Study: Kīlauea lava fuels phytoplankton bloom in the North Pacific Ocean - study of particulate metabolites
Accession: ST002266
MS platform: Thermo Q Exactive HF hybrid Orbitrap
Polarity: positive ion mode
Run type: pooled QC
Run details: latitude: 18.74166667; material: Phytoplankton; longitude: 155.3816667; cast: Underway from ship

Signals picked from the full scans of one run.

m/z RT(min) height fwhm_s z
94.5459 7.72 1.2e5 4 -
222.5753 7.73 5.8e4 3 -
185.1169 7.73 3.4e4 6 -
95.0496 7.74 2.5e5 2 -
274.9931 7.74 7.0e4 336 -
90.0087 7.75 4.2e4 2 -
141.9835 7.75 1.3e5 3 -
156.9907 7.76 5.4e5 29 -
370.0665 7.76 1.1e5 14 -
189.0597 7.76 9.6e4 13 -
203.9308 7.76 4.3e4 19 -
208.5751 7.76 4.5e5 20 2
319.0537 7.76 1.9e5 13 1
180.0729 7.76 1.1e5 9 -
167.5483 7.76 8.6e4 3 -
190.0582 7.76 4.9e4 5 -
196.0480 7.77 5.0e5 11 2
380.0952 7.77 7.2e4 11 -
274.0896 7.77 5.3e4 4 -
112.5198 7.77 4.6e4 10 -
315.0957 7.77 3.5e4 9 -
118.1229 7.78 3.7e4 22 -
372.0633 7.78 4.3e4 10 -
224.9917 7.78 3.6e4 16 -
195.0503 7.78 3.5e4 4 -
149.0234 7.79 3.3e5 3 -
167.5484 7.79 9.2e4 9 -
127.9669 7.79 3.6e4 124 -
141.9835 7.80 1.1e5 2 -
111.0234 7.80 3.8e4 2 -
276.0148 7.81 5.5e4 10 -
98.0969 7.81 3.7e4 31 -
357.1685 7.82 5.0e4 3 -
95.0496 7.82 2.7e5 7 -
169.0088 7.82 9.0e4 11 -
589.3024 7.82 5.6e4 4 -
90.0088 7.82 5.0e4 5 -
188.5634 7.83 2.2e5 3 -
304.1755 7.83 6.3e4 3 -
309.1308 7.83 5.0e4 3 -
111.0235 7.84 4.4e4 3 -
102.0257 7.85 6.6e4 10 -
112.5194 7.85 3.8e4 5 -
141.9835 7.86 1.0e5 5 -
131.0351 7.86 4.5e4 39 -
95.0496 7.87 2.4e5 2 -
227.9828 7.88 2.0e5 501 -
262.2377 7.88 9.1e4 13 -
111.0235 7.88 5.1e4 2 -
99.0140 7.90 5.4e4 3 -
265.1039 7.91 1.3e5 3 -
102.0917 7.91 9.0e4 26 -
290.2689 7.91 5.8e4 10 -
217.9786 7.92 3.4e4 2 -
272.1856 7.93 2.6e5 3 1
288.9389 7.93 7.6e4 229 -
127.1119 7.93 5.5e4 3 -
111.0205 7.93 9.3e5 2 -
255.1591 7.93 6.9e5 3 1
188.5634 7.93 1.5e5 1 -
300.2170 7.93 1.2e5 3 -
170.4693 7.93 3.4e4 5 -
195.1380 7.94 8.1e4 6 -
99.0141 7.94 5.8e4 8 -
209.1536 7.95 4.1e4 9 -
112.5197 7.95 3.6e4 8 -
348.2018 7.96 8.2e4 2 -
180.1747 7.96 5.8e4 3 -
244.1908 7.97 7.8e5 3 1
198.1853 7.97 1.0e5 3 -
266.1727 7.97 9.2e4 3 -
289.2486 7.97 8.1e4 2 -
141.9836 7.98 1.0e5 6 -
358.1748 7.99 4.9e4 3 -
90.0089 7.99 4.8e4 7 -
123.5475 7.99 3.3e4 19 -
102.0917 7.99 7.7e4 5 -
94.5459 8.00 1.3e5 6 -
169.0088 8.00 7.2e4 5 -
351.1591 8.00 4.3e4 2 -
231.1591 8.01 4.4e4 2 -
222.5755 8.02 5.3e4 3 -
133.5301 8.02 4.2e4 25 -
188.5634 8.04 1.7e5 7 -
112.5198 8.04 3.7e4 5 -
149.0234 8.04 3.8e5 15 -
195.1017 8.05 5.4e4 27 -
221.0767 8.05 3.4e4 6 -
102.0259 8.05 5.5e4 13 -
157.0859 8.07 4.1e4 14 -
99.0140 8.08 5.6e4 5 -
90.0088 8.09 4.1e4 4 -
127.1119 8.09 4.0e4 3 -
188.5634 8.10 1.9e5 3 -
90.0087 8.10 4.4e4 2 -
149.0234 8.10 3.4e5 5 -
131.0351 8.11 4.7e4 10 -
303.8837 8.11 4.1e4 13 -
95.0496 8.11 2.6e5 14 -
169.0087 8.11 7.0e4 2 -
99.0141 8.11 6.7e4 11 -
167.9820 8.12 4.9e4 73 -
123.5475 8.12 3.6e4 2 -
102.0424 8.13 6.2e4 29 -
110.0296 8.13 3.7e4 45 -
90.0089 8.14 4.5e4 3 -
169.0087 8.15 6.6e4 3 -
244.2272 8.15 3.5e4 7 -
319.9368 8.17 4.0e4 39 -
188.5633 8.17 1.8e5 2 -
94.5459 8.17 1.7e5 12 -
141.9835 8.18 1.2e5 15 -
111.0233 8.18 4.0e4 4 -
121.1014 8.18 3.6e4 7 -
111.0920 8.18 1.1e5 3 -
97.0765 8.18 4.1e4 63 -
226.1994 8.18 4.1e4 20 -
90.0087 8.19 3.8e4 2 -
222.5739 8.19 6.7e4 24 -
172.1152 8.19 3.8e4 23 -
112.5196 8.20 3.7e4 1 -
149.0234 8.21 3.4e5 55 -
181.0902 8.21 7.8e4 18 -
331.2479 8.21 4.1e4 5 -
277.1435 8.21 5.1e4 2 -
179.1067 8.21 4.2e4 38 -
112.5198 8.21 4.1e4 2 -
90.0088 8.22 3.9e4 2 -
166.0976 8.23 3.4e4 7 -
102.0257 8.24 5.8e4 11 -
90.0088 8.26 4.8e4 3 -
169.0859 8.26 3.4e4 14 -
223.1625 8.27 1.9e5 24 -
184.1329 8.27 4.1e4 23 -
225.1961 8.27 2.9e5 19 -
183.1357 8.28 4.6e4 22 -
285.1374 8.29 7.7e4 19 -
102.0255 8.29 4.5e4 1 -
112.0374 8.29 3.4e4 18 -
92.5228 8.29 3.4e4 11 -
111.5379 8.29 4.8e4 23 -
156.9907 8.30 4.8e5 41 1
109.5220 8.30 4.4e5 65 -
141.9835 8.30 1.2e5 4 -
170.4694 8.30 7.1e4 3 -
94.5461 8.31 1.9e5 2 -
303.8838 8.31 1.4e5 2 -
184.9856 8.31 1.3e5 145 -
94.5470 8.31 1.1e5 2 -
112.5198 8.31 5.6e4 2 -
102.0427 8.31 5.6e4 15 -
249.9383 8.31 3.4e4 2 -
116.0529 8.33 1.1e5 24 -
340.0901 8.33 4.2e4 18 -
102.0259 8.35 6.3e4 8 -
110.0111 8.35 3.5e4 10 -
103.5323 8.36 4.9e4 8 -
311.1366 8.36 3.6e4 19 -
215.9800 8.37 4.1e5 112 -
283.1417 8.37 5.9e4 20 -
90.0088 8.37 4.9e4 4 -
168.5631 8.37 4.0e4 14 -
110.0298 8.37 3.7e4 12 -
149.9880 8.37 3.6e4 8 -
260.2585 8.37 3.4e4 7 -
112.5198 8.38 4.4e4 2 -
90.0088 8.38 5.0e4 2 -
95.0496 8.39 2.5e5 2 -
141.9836 8.40 1.2e5 5 -
112.5196 8.40 4.2e4 4 -
214.9862 8.41 9.5e4 74 -
102.0917 8.41 9.0e4 22 -
392.1341 8.41 4.8e4 3 -
190.0582 8.41 3.4e4 3 -
95.0496 8.41 2.3e5 2 -
131.0351 8.41 5.5e4 15 -
123.5475 8.42 3.5e4 24 -
94.5461 8.43 1.2e5 5 -
141.9836 8.43 8.1e4 2 -
99.0142 8.43 7.3e4 10 -
98.0605 8.43 3.5e4 26 -
220.0789 8.43 3.4e4 16 -
157.9874 8.44 3.9e4 39 -
146.5186 8.44 3.5e4 44 -
169.0088 8.44 7.6e4 18 -
222.5735 8.44 7.0e4 11 -
165.0911 8.44 3.6e4 19 -
90.0088 8.45 5.0e4 4 -
211.1693 8.45 3.5e4 15 -
104.5324 8.46 6.0e4 12 -
188.5635 8.46 2.4e5 10 -
111.5380 8.46 5.7e4 7 -
157.0860 8.46 4.0e4 36 -
228.1959 8.47 3.3e5 8 1
98.0140 8.48 3.9e4 35 -
162.9982 8.48 3.7e4 4 -
141.9836 8.48 9.7e4 3 -
102.0917 8.49 8.6e4 6 -
268.1544 8.49 5.7e4 11 -
449.1491 8.50 5.6e4 3 -
